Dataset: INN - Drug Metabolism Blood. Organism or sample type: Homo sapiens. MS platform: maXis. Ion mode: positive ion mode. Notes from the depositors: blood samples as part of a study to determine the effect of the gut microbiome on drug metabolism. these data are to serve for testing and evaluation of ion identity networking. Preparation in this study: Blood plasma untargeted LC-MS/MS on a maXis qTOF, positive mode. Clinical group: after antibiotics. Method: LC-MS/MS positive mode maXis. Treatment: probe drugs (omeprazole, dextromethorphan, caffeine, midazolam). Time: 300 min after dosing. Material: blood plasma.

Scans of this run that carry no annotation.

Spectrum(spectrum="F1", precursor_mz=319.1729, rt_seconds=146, mz=np.array([197.0150,206.0256,213.0817,288.9526,302.1129,319.1746]), relInt=np.array([6.6,15.9,7.3,6.9,20.1,100.0]))

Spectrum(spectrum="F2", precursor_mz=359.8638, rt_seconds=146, mz=np.array([80.9425,120.0801,121.0805,125.0540,142.0447,145.0634,184.9420,190.0987,198.1100,215.1456,223.1029,229.1198,233.0608,240.0036,243.1456,280.1662,283.0206,307.1486,318.9920,322.1920,329.6710,336.9079]), relInt=np.array([28.0,61.3,38.7,48.4,34.4,37.6,34.4,29.0,32.3,29.0,20.4,25.8,41.9,49.5,37.6,100.0,28.0,60.2,26.9,30.1,74.2,37.6]))

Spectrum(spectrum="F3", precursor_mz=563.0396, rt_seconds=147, mz=np.array([293.0147,294.0219,295.0099,311.0063,311.9982,314.9995,327.0079,441.0297,468.0472,524.9770,539.1609,543.0281]), relInt=np.array([100.0,37.3,18.1,5.7,8.5,9.6,9.3,4.1,4.4,5.2,6.4,4.6]))

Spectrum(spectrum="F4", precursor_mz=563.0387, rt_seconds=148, mz=np.array([192.9892,250.9267,271.1408,284.1007,293.0131,294.9555,295.0115,311.0292,326.9460,368.9800,383.0316,430.9077,468.0980,476.1737,477.8741,483.4014,493.7850,506.9068,519.0204,522.8457,537.0500,554.2756]), relInt=np.array([8.9,12.0,7.0,8.6,100.0,6.2,8.6,6.5,4.7,7.0,6.8,8.9,10.4,5.7,9.4,8.3,7.0,4.4,7.3,6.5,8.6,11.2]))

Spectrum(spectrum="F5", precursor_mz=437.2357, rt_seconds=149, mz=np.array([208.1621,233.1649,263.1521,264.1557,269.9464,295.1768,308.0786,320.0694,354.1051,356.0598,375.2888,380.8731,392.1750,392.8448,426.0756,435.1937,437.2375]), relInt=np.array([7.7,11.6,7.2,7.2,12.6,5.2,7.2,7.9,7.2,7.7,10.6,5.2,7.9,7.4,7.2,9.1,100.0]))

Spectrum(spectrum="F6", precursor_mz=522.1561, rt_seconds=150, mz=np.array([135.0011,149.0695,197.0883,198.0524,214.0773,218.9507,300.9926,312.9434,346.1162,347.1277,348.9789,358.8378,434.8878,434.9290,455.0979,460.8503,489.1681,492.1805,492.3255,501.9853,520.5499,522.1554]), relInt=np.array([4.5,4.5,5.1,8.3,5.1,4.8,4.0,3.5,9.1,4.0,3.8,8.9,5.4,5.3,6.2,3.7,5.9,4.1,5.6,4.9,6.5,100.0]))

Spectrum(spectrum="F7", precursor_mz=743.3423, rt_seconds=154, mz=np.array([88.0569,152.0872,197.1307,206.9246,240.1334,251.7652,268.1317,448.8995,498.2129,631.9715,643.8193,651.8363,655.6336,680.3331,686.3488,737.6608,738.0041,738.0548,738.3425,739.6179,740.2872,743.3436]), relInt=np.array([10.0,8.1,8.8,9.1,13.7,8.6,10.0,14.4,9.5,9.8,9.5,10.2,10.0,22.1,10.2,18.8,27.2,12.3,16.3,9.1,17.4,100.0]))

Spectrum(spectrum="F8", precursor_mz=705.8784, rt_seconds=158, mz=np.array([83.0193,228.1334,255.1536,274.0920,275.0934,292.0951,377.7087,385.2264,390.1159,456.2893,491.7705,519.7856,547.2612,568.6757,594.9828,623.3380,644.0142,644.1708,645.0261,646.0108,686.1481,687.9385]), relInt=np.array([6.1,5.7,5.8,7.8,5.5,5.3,5.4,4.9,5.2,5.7,4.9,5.2,5.4,5.0,6.3,6.1,100.0,5.3,17.0,7.9,6.9,5.7]))

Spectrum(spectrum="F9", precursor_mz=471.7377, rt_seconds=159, mz=np.array([86.0959,87.0981,132.1022,184.1573,187.0664,200.0865,201.1242,212.0478,228.1156,228.1632,255.0621,262.8787,296.1535,306.1308,316.1461,324.1589,338.8391,392.2004,442.2076,454.2198,454.3604,463.2343]), relInt=np.array([100.0,13.4,70.7,11.9,8.9,14.5,12.6,16.4,11.2,10.0,10.0,7.8,29.7,16.0,15.6,9.7,11.9,11.9,9.7,17.8,8.2,10.4]))

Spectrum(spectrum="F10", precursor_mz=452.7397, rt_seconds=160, mz=np.array([116.0810,156.0626,157.0972,193.1510,204.9839,209.1638,210.1480,210.1732,213.0836,228.1574,233.9762,263.1398,281.1082,309.1577,326.2904,337.2340,388.1781,408.2429,432.1856,435.3380,441.2178,451.2165]), relInt=np.array([12.2,12.6,15.7,13.4,12.6,51.6,80.7,14.2,15.4,18.1,13.0,21.7,20.9,15.7,31.1,15.0,13.8,23.2,12.6,100.0,14.2,34.3]))

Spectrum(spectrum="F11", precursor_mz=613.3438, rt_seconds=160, mz=np.array([140.0671,287.1477,301.0430,342.1172,371.9513,378.0799,410.9090,464.9444,466.8733,468.8495,474.4845,477.8961,482.2571,500.8153,521.9434,524.1854,556.8038,558.9512,570.0025,596.2422,610.6856,613.3432]), relInt=np.array([7.7,7.0,8.9,5.9,5.5,7.3,5.7,6.4,7.3,8.9,10.2,5.9,9.3,6.1,5.9,8.6,8.4,5.9,6.1,8.9,7.7,100.0]))

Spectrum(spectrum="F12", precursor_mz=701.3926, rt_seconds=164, mz=np.array([126.0536,182.0764,226.9528,561.2480,567.2570,608.9437,638.9868,644.0114,645.0171,646.0189,693.7626,701.3927]), relInt=np.array([5.0,4.2,4.2,5.4,5.9,5.3,4.2,100.0,5.1,4.6,5.5,40.2]))

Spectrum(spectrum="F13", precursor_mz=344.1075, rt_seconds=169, mz=np.array([135.1169,141.0182,153.1316,166.0837,171.1341,192.0570,234.7700,246.9259,266.2772,282.0726,296.7469,311.1454,315.9895,342.2650,344.1035]), relInt=np.array([9.5,3.9,12.6,9.3,3.9,7.2,4.1,6.8,6.6,6.2,3.3,6.2,9.9,6.2,100.0]))

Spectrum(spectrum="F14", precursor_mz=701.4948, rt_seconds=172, mz=np.array([356.9040,441.0119,480.7927,497.0040,545.0616,578.7972,596.8478,644.0069,645.0129,691.7134,699.4849,701.4937]), relInt=np.array([1.5,1.5,1.5,1.7,1.6,1.7,2.1,35.7,4.9,1.5,1.5,100.0]))

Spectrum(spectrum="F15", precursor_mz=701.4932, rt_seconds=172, mz=np.array([83.0209,135.0010,232.0750,274.0919,310.7537,350.2258,359.1925,377.6891,481.8508,489.0422,508.8746,524.7912,525.2128,558.7972,635.0087,642.7365,644.0107,645.0228,656.2054,662.5255,692.5704,701.4931]), relInt=np.array([2.6,2.4,2.0,2.6,2.1,2.0,2.5,2.6,1.7,2.1,2.5,1.9,1.9,2.0,2.2,2.4,42.9,3.7,2.3,3.2,3.5,100.0]))

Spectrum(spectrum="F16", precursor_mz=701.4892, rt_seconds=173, mz=np.array([169.1332,270.9245,334.0150,383.0242,424.9214,428.7902,530.7895,546.9513,585.9996,597.5911,613.4657,617.7303,621.1219,625.4725,628.7903,638.8956,643.8322,644.0123,644.3509,645.0016,699.3665,701.4901]), relInt=np.array([5.7,4.9,6.2,6.6,4.5,4.9,5.0,4.9,5.0,10.1,4.7,5.7,5.9,6.2,4.7,5.5,4.9,100.0,4.9,5.7,5.9,58.1]))

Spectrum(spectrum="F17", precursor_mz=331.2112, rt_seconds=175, mz=np.array([116.0169,125.0930,149.0728,169.1005,169.1216,172.9749,227.0821,227.1132,227.1384,240.9643,255.1107,265.0727,273.2149,285.0085,297.1375,316.9754,331.2083]), relInt=np.array([5.6,10.2,4.6,8.9,13.1,7.5,9.1,6.4,6.2,9.6,10.2,7.8,7.0,5.4,4.3,7.0,100.0]))

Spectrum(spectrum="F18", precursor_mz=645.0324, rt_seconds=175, mz=np.array([90.9778,155.0760,179.1056,239.1732,249.1167,271.9704,277.1419,281.9406,314.9395,330.8860,353.0217,384.1189,406.7981,420.8845,425.1358,442.9656,493.0020,545.9800,585.2250,587.2482,607.2133,633.2787]), relInt=np.array([58.0,46.0,76.0,72.0,100.0,58.0,88.0,50.0,64.0,50.0,76.0,54.0,72.0,62.0,52.0,60.0,52.0,48.0,60.0,84.0,60.0,50.0]))

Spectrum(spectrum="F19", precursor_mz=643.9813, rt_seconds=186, mz=np.array([164.9210,197.1335,224.0590,294.8397,320.8659,321.9938,331.1254,371.0240,382.9147,395.0240,408.9989,415.1523,426.8126,430.2872,445.8387,451.0237,535.2858,538.8685,558.9001,602.0093,611.2265,622.0321]), relInt=np.array([83.0,57.5,93.7,66.0,42.6,100.0,74.5,53.2,44.7,78.7,55.3,53.2,49.0,40.4,59.6,76.7,53.2,46.8,44.7,61.7,57.5,44.7]))

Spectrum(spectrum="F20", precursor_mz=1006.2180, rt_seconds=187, mz=np.array([175.0362,198.8644,218.9266,324.1949,383.7306,386.2476,439.2244,472.1239,574.9032,591.0719,594.0338,630.6002,644.0117,644.1442,645.0043,726.9965,797.9139,892.9507,896.9113,942.2987,946.1133,969.5925]), relInt=np.array([8.2,12.3,7.3,9.7,6.3,5.8,11.1,7.3,6.3,5.8,6.8,9.9,100.0,9.2,13.6,6.1,8.7,9.0,6.5,6.8,6.3,13.6]))

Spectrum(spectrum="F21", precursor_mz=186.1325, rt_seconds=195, mz=np.array([83.0847,127.0901,128.0711,145.1036,163.1158,164.1187,181.0105,181.1284,186.1329]), relInt=np.array([5.3,7.8,5.6,22.9,100.0,4.5,6.0,35.9,11.5]))

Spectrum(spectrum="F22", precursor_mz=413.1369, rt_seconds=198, mz=np.array([142.9381,144.9410,192.1088,207.0232,213.1609,230.9736,232.9412,250.1222,259.0059,267.1113,296.1961,304.8530,330.8247,352.1640,352.9358,411.1294,413.1356]), relInt=np.array([100.0,6.1,8.9,6.1,13.8,8.7,7.3,8.7,6.6,7.3,4.4,4.4,4.7,8.4,7.7,6.1,15.9]))

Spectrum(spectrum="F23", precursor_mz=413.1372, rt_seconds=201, mz=np.array([99.0935,133.1059,142.9386,144.9465,147.1210,161.0160,162.9432,227.1705,240.1606,263.1212,312.1166,345.1267,369.2498,393.2258,413.1410]), relInt=np.array([5.0,6.6,100.0,5.8,4.6,4.2,5.0,4.7,5.7,4.0,4.3,4.0,6.9,5.4,12.5]))

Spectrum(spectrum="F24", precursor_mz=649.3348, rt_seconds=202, mz=np.array([156.1012,173.1297,219.1337,220.1036,220.1395,221.1355,263.0863,281.0883,291.0595,318.9346,352.7823,399.0228,429.2339,455.2277,468.2250,473.3651,524.2795,587.0007,605.3464,607.2666,647.2654,649.3320]), relInt=np.array([14.5,10.8,100.0,5.2,10.2,5.2,6.1,4.5,5.0,4.4,5.2,5.5,4.7,5.5,6.5,4.7,4.5,4.5,5.5,5.3,4.7,25.6]))

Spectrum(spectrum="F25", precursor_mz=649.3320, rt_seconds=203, mz=np.array([117.0954,132.9853,156.1004,173.1303,178.1138,179.0770,201.1280,219.1345,220.1364,233.0815,279.0667,288.9242,290.1169,305.9557,326.8618,334.9253,365.1680,471.2928,498.6025,536.0110,622.9929,649.3339]), relInt=np.array([7.6,4.5,14.9,20.2,4.5,7.3,4.7,100.0,13.6,5.0,5.4,4.7,5.0,5.5,5.1,6.9,6.3,6.2,4.7,4.5,5.0,20.1]))

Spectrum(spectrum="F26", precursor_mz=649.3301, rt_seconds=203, mz=np.array([131.0871,145.1648,156.1034,173.1298,219.1335,220.1344,223.0961,290.9409,291.1614,357.0357,364.1740,369.2126,387.2326,413.1522,431.2152,472.3054,473.3199,475.3436,551.0872,570.9831,590.5665,649.3394]), relInt=np.array([4.6,5.8,26.4,13.0,100.0,17.0,4.8,4.8,4.1,4.0,4.0,4.8,4.3,8.6,4.9,5.5,4.3,6.5,4.3,4.8,4.3,15.9]))

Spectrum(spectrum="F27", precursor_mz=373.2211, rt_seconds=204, mz=np.array([147.0820,159.1157,161.1355,187.1430,220.1423,226.0604,235.1382,243.1362,244.1689,271.0819,274.9175,279.1119,290.8753,315.0963,327.2082,333.1290,353.1900,357.1980,373.2216]), relInt=np.array([7.0,8.5,8.7,6.5,8.0,6.3,5.7,8.7,7.0,4.9,5.1,6.3,4.6,5.3,7.8,4.9,3.6,6.6,100.0]))

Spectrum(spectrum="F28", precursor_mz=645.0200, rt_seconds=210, mz=np.array([149.0853,164.9171,219.1395,279.2311,315.1376,415.0190,427.1423,430.2946,451.2393,453.2123,460.0255,472.2679,472.3018,475.2965,546.2928,550.8091,552.2672,557.2394,562.9501,574.9474,582.7122,645.0109]), relInt=np.array([60.4,54.2,64.6,64.6,56.3,60.4,68.8,58.4,75.0,91.6,64.6,62.5,66.6,81.2,66.6,60.4,56.3,62.5,79.2,54.2,56.3,100.0]))

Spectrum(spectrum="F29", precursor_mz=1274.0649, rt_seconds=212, mz=np.array([120.0845,144.0660,147.0778,226.1154,230.1139,326.1845,358.1736,359.1849,463.0644,576.3103,884.0251,892.1239,976.3757,1118.8552,1136.1740,1154.2219,1224.3120,1239.4785,1241.0876,1245.1357,1247.1798,1253.4946]), relInt=np.array([51.9,48.1,64.5,49.3,86.1,53.2,100.0,53.2,53.2,53.2,49.3,50.6,58.2,51.9,58.2,51.9,58.2,64.5,54.4,48.1,59.5,51.9]))

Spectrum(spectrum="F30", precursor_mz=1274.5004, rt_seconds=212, mz=np.array([134.9996,250.1788,287.1663,352.8902,462.2276,674.3044,675.8740,761.4105,763.4245,974.3759,1083.6155,1152.9199,1176.5381,1202.1567,1214.0994,1227.2080,1237.0604,1241.3329,1262.8853,1264.6078,1269.5247,1274.4966]), relInt=np.array([11.0,11.7,10.1,11.0,12.6,13.9,12.3,11.0,12.6,11.4,12.0,15.1,11.0,12.0,11.7,11.0,12.0,15.1,11.4,20.5,15.5,100.0]))

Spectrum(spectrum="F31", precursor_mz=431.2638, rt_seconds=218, mz=np.array([202.0947,236.8950,245.1385,249.0993,265.2151,287.1481,287.1983,296.9395,317.0532,327.9431,330.8586,331.2213,345.0988,359.9670,379.9073,385.1931,392.9033,393.0647,395.3004,411.1700,416.3261,431.2628]), relInt=np.array([8.8,9.5,10.0,10.9,6.6,8.3,10.9,7.6,8.5,6.9,6.6,7.3,7.8,8.8,8.1,6.9,9.7,8.3,6.4,6.4,8.5,100.0]))

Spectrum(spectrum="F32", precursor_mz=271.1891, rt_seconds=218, mz=np.array([79.0562,83.0198,121.0982,124.0382,137.0943,159.1162,195.1444,225.1875,234.1634,248.9878,253.1828,255.1639,257.1072,271.1896]), relInt=np.array([7.4,5.1,3.9,7.4,3.5,5.3,4.9,4.9,4.9,6.5,4.1,11.7,6.4,100.0]))

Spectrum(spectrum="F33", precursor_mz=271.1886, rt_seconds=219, mz=np.array([106.0831,169.0159,195.1375,225.9422,240.2264,252.1286,252.2524,253.1886,254.2536,255.1570,256.2206,256.2650,271.1908]), relInt=np.array([4.8,5.0,3.2,5.1,5.1,5.1,10.5,12.8,8.6,9.5,7.4,9.3,100.0]))

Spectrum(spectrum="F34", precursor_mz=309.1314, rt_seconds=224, mz=np.array([177.1279,212.8704,226.0912,246.0043,268.9215,275.2186,307.1797,309.1322]), relInt=np.array([7.9,5.9,7.3,6.3,5.3,4.0,10.3,100.0]))

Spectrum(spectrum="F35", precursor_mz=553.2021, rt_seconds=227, mz=np.array([133.0901,308.1580,331.1646,334.1180,347.1783,357.2774,371.1719,373.2794,375.1253,377.1679,378.1800,387.0916,395.1918,434.0891,465.9747,473.0598,487.1894,494.6833,507.1891,551.2278,551.3173,553.2039]), relInt=np.array([4.7,3.9,7.8,3.8,3.8,4.1,3.4,5.4,4.0,33.4,7.9,3.8,6.2,4.3,3.7,3.3,6.9,7.4,9.4,3.4,3.5,100.0]))

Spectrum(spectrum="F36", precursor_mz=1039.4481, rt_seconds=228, mz=np.array([355.1911,531.2203,532.2224,533.2234]), relInt=np.array([4.1,100.0,22.4,10.7]))

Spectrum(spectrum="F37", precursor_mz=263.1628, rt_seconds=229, mz=np.array([131.0096,139.1279,189.1640,202.9483,223.0590,263.1643]), relInt=np.array([8.3,7.5,10.0,7.5,6.6,100.0]))

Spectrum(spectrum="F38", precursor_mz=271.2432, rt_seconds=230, mz=np.array([95.0859,119.0832,123.0462,123.1148,123.1472,135.1086,149.1348,154.0584,159.1151,161.1311,163.1200,164.1512,175.1529,189.1634,201.1711,207.0502,210.1218,211.1133,213.9658,252.1392,254.2469,271.2432]), relInt=np.array([10.3,9.2,8.3,9.4,10.6,10.3,10.3,8.1,11.9,25.3,18.3,16.9,15.3,9.7,9.2,8.3,27.8,8.6,10.3,8.6,14.2,100.0]))

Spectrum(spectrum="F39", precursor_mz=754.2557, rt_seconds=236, mz=np.array([136.0454,165.0878,241.0345,269.1169,283.1100,298.1505,299.1412,300.1442,317.0920,376.9083,384.8936,438.1172,450.1185,456.8711,570.1526,584.2646,585.2776,599.0654,687.9438,689.3022,707.1354,736.2440]), relInt=np.array([9.6,10.2,11.0,10.4,9.6,10.7,86.6,26.5,15.5,8.3,8.0,13.4,49.2,9.6,11.2,100.0,28.6,8.3,8.0,8.3,11.5,14.7]))

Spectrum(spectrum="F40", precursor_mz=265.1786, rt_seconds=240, mz=np.array([148.9021,220.9644,243.0880,265.1783]), relInt=np.array([14.2,5.7,9.5,100.0]))

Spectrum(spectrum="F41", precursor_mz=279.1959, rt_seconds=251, mz=np.array([184.8738,219.1370,236.9515,250.1115,257.9421,277.1761,279.1954]), relInt=np.array([9.4,9.7,6.3,5.4,6.0,11.2,100.0]))

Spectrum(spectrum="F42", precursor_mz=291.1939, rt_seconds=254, mz=np.array([193.0879,225.1227,257.1545,262.9906,266.9645,291.1929]), relInt=np.array([6.5,5.8,6.2,8.4,8.4,100.0]))

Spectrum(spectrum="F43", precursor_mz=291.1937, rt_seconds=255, mz=np.array([122.0158,165.0529,172.9599,217.0789,247.1222,275.1961,289.2382,291.1921]), relInt=np.array([8.0,7.2,9.6,4.4,7.4,6.0,4.8,100.0]))

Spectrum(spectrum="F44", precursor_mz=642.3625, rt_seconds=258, mz=np.array([140.0711,291.1975,317.0608,323.2227,337.0572,339.2891,339.3078,347.2036,366.3313,418.1890,464.2254,465.0712,479.1830,520.7055,544.1080,549.0917,556.6677,558.3360,577.1192,584.1537,639.5854,642.3673]), relInt=np.array([100.0,46.8,58.1,62.9,70.9,66.1,96.8,67.7,56.4,46.8,50.0,48.4,62.9,51.6,69.3,59.7,54.8,56.4,46.8,58.1,46.8,54.8]))

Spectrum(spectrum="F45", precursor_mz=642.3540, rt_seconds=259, mz=np.array([279.0117,286.0757,339.2946,409.3071,409.9082,414.7919,416.3121,417.0019,433.1258,435.8940,440.9482,445.3423,556.2109,563.3265,568.9735,569.0856,571.0991,583.1898,589.3320,605.1279,606.2296,624.3287]), relInt=np.array([58.7,71.7,60.9,69.6,69.6,56.5,73.9,76.1,63.0,76.1,60.9,63.0,58.7,71.7,65.2,65.2,65.2,69.6,71.7,100.0,67.4,65.2]))

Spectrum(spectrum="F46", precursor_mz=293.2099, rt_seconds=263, mz=np.array([79.0493,93.0699,162.1327,165.1249,174.9233,197.1555,207.0655,231.2113,233.0340,234.8865,245.1675,274.1213,277.1904,277.2184,293.2131]), relInt=np.array([12.4,12.2,8.9,6.1,7.6,17.8,8.4,8.4,9.9,6.9,8.1,12.9,7.9,10.4,100.0]))

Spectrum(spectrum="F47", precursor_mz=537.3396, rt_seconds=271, mz=np.array([143.8815,198.0230,247.0633,265.0078,286.7770,286.9075,322.9816,334.1171,361.1181,365.2303,367.2355,369.2769,388.8929,403.2803,465.2828,497.9344,499.2658,501.2931,512.2839,519.2939,534.3547,537.3445]), relInt=np.array([7.3,9.3,7.3,6.2,8.5,6.5,10.1,12.1,8.2,7.9,7.3,6.5,7.9,8.5,8.7,6.8,6.2,6.8,7.9,7.9,9.0,100.0]))

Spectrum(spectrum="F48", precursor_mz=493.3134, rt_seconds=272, mz=np.array([118.9928,184.1100,185.1273,195.0422,199.0905,205.0625,228.9100,285.2378,288.8006,316.1908,329.1357,331.2849,347.1386,366.1493,398.1401,434.2213,437.2032,454.9412,466.2057,473.2303,490.2553,493.3138]), relInt=np.array([7.2,11.1,11.1,10.2,9.3,12.0,8.1,10.8,9.3,10.5,13.5,9.6,13.8,9.0,7.8,9.3,12.6,7.2,7.5,9.0,8.4,100.0]))

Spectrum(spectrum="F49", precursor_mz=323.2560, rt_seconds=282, mz=np.array([95.0829,205.0896,247.1612,261.8500,266.3004,275.1466,311.0794,323.2553]), relInt=np.array([11.2,16.0,7.5,7.5,11.2,11.6,7.1,100.0]))

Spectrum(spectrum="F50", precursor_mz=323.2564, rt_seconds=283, mz=np.array([95.0849,125.0191,130.9948,144.9596,149.1285,163.1501,177.1626,195.0941,245.2218,247.2280,247.2546,249.2186,259.2020,279.1954,279.9187,282.3129,283.2102,283.2617,287.9361,307.2135,310.2862,323.2558]), relInt=np.array([11.9,7.8,4.3,11.4,6.2,8.6,7.6,11.1,8.4,8.6,9.2,5.9,8.6,7.3,7.0,10.3,7.8,6.8,7.8,7.3,8.9,100.0]))

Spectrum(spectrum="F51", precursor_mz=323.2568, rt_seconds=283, mz=np.array([165.0304,184.0556,261.1338,261.1844,265.2579,321.2067,321.2427,323.2592]), relInt=np.array([12.9,9.0,9.5,7.5,11.1,17.7,18.2,100.0]))

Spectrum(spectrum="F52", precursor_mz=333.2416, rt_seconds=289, mz=np.array([145.0800,179.1827,224.1222,240.2676,255.1280,291.9689,307.2446,315.2286,315.3533,331.2252,331.2583,333.2391]), relInt=np.array([2.0,2.9,2.1,3.1,2.3,2.7,5.8,1.8,2.6,4.1,2.4,100.0]))

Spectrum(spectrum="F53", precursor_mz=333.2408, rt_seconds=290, mz=np.array([80.9461,97.1015,196.8645,209.0812,209.1144,213.0457,214.9366,222.0778,236.8255,236.9176,258.8651,273.1752,286.1555,291.2114,331.2180,331.2556,333.2425]), relInt=np.array([5.2,6.5,7.6,4.3,5.4,7.0,5.9,4.1,4.5,6.5,4.0,2.9,5.4,5.8,4.7,4.5,100.0]))

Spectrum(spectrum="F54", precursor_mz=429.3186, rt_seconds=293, mz=np.array([145.0354,153.0747,179.0394,237.1106,239.1598,244.9355,258.0363,263.2381,279.1190,285.2261,311.2963,318.9914,335.2667,343.2151,369.1919,371.1891,391.1957,392.2968,409.3184,427.2876,427.3307,429.3205]), relInt=np.array([7.8,8.4,9.1,8.9,8.1,8.1,7.6,7.3,9.4,9.4,17.7,9.1,7.8,8.9,14.1,8.1,8.6,7.8,14.4,8.4,10.7,100.0]))

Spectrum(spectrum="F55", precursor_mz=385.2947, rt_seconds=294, mz=np.array([135.0098,255.2204,276.1294,325.8149,339.2167,359.1658,366.9037,379.9415,385.2954]), relInt=np.array([13.1,10.2,11.5,8.6,9.6,4.8,8.3,6.1,100.0]))

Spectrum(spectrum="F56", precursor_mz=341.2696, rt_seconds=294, mz=np.array([83.0194,140.1512,232.0515,277.2168,280.2642,282.8415,325.2294,339.1493,341.2678]), relInt=np.array([4.9,5.5,3.7,5.5,5.1,3.3,6.1,4.5,100.0]))

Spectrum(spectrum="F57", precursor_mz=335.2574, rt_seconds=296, mz=np.array([95.0844,97.0644,107.9663,142.1278,162.9005,189.1630,278.1483,292.2323,298.9568,320.3080,333.1447,333.2778,335.2566]), relInt=np.array([11.5,18.7,9.7,8.2,9.7,9.1,8.5,12.1,16.3,7.3,11.2,5.1,100.0]))

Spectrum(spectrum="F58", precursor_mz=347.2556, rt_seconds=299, mz=np.array([131.1426,139.1433,149.1335,154.0101,162.0192,173.1364,183.9980,188.0467,188.9907,217.9939,300.2629,302.0150,328.2744,332.3890,344.8344,345.2334,347.2596]), relInt=np.array([9.8,6.1,12.5,11.9,9.1,5.5,7.6,11.9,10.7,7.9,7.3,20.7,7.0,15.9,5.8,11.9,100.0]))

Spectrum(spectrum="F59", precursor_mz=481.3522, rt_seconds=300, mz=np.array([81.0723,107.9666,133.1011,133.9816,205.0688,207.2034,245.1790,279.2643,299.1533,312.2229,312.8932,313.1644,315.2272,319.2256,339.2533,340.2625,389.3415,395.3688,440.2234,479.3315,479.3718,481.3534]), relInt=np.array([9.0,7.9,8.3,9.6,6.6,6.9,8.1,7.9,6.2,9.2,6.2,6.6,7.1,13.7,38.1,9.4,10.7,7.3,6.2,22.7,22.3,100.0]))

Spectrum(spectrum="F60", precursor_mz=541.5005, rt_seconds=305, mz=np.array([83.0819,158.9936,200.0699,223.1336,238.9039,273.1837,281.1842,289.2207,299.1996,349.3005,357.8843,365.3094,401.1624,416.3873,485.1389,485.2534,503.4195,523.8615,528.5884,539.2850,539.3608,541.5056]), relInt=np.array([9.5,24.3,9.5,8.0,8.6,18.2,10.2,21.2,8.9,7.7,7.7,8.3,9.8,9.8,8.0,16.0,12.6,16.0,10.2,22.8,10.2,100.0]))

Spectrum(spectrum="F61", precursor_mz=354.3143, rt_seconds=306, mz=np.array([75.0258,93.0278,109.1000,127.0927,131.0873,141.1086,167.1479,174.9486,177.1238,212.1642,225.2112,281.3046,287.0274,295.2845,314.3014,320.1905,331.3044,332.3064,335.2393,335.2938,336.3022,352.2989]), relInt=np.array([6.7,11.4,6.7,12.2,8.6,7.8,8.9,5.8,6.1,6.4,9.2,6.7,13.6,11.1,7.8,11.4,100.0,6.4,7.5,15.8,12.2,8.9]))

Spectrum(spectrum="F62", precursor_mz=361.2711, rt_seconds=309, mz=np.array([109.0997,134.0990,143.1408,207.1748,268.2969,319.0844,361.2731]), relInt=np.array([6.2,4.5,6.8,9.1,5.2,5.6,100.0]))

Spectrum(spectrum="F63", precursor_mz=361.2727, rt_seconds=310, mz=np.array([80.9466,191.0265,199.0007,254.1148,268.3001,296.1366,300.2230,343.2515,355.7496,361.2730]), relInt=np.array([3.1,6.1,5.2,3.3,4.9,6.3,3.7,3.5,4.4,100.0]))
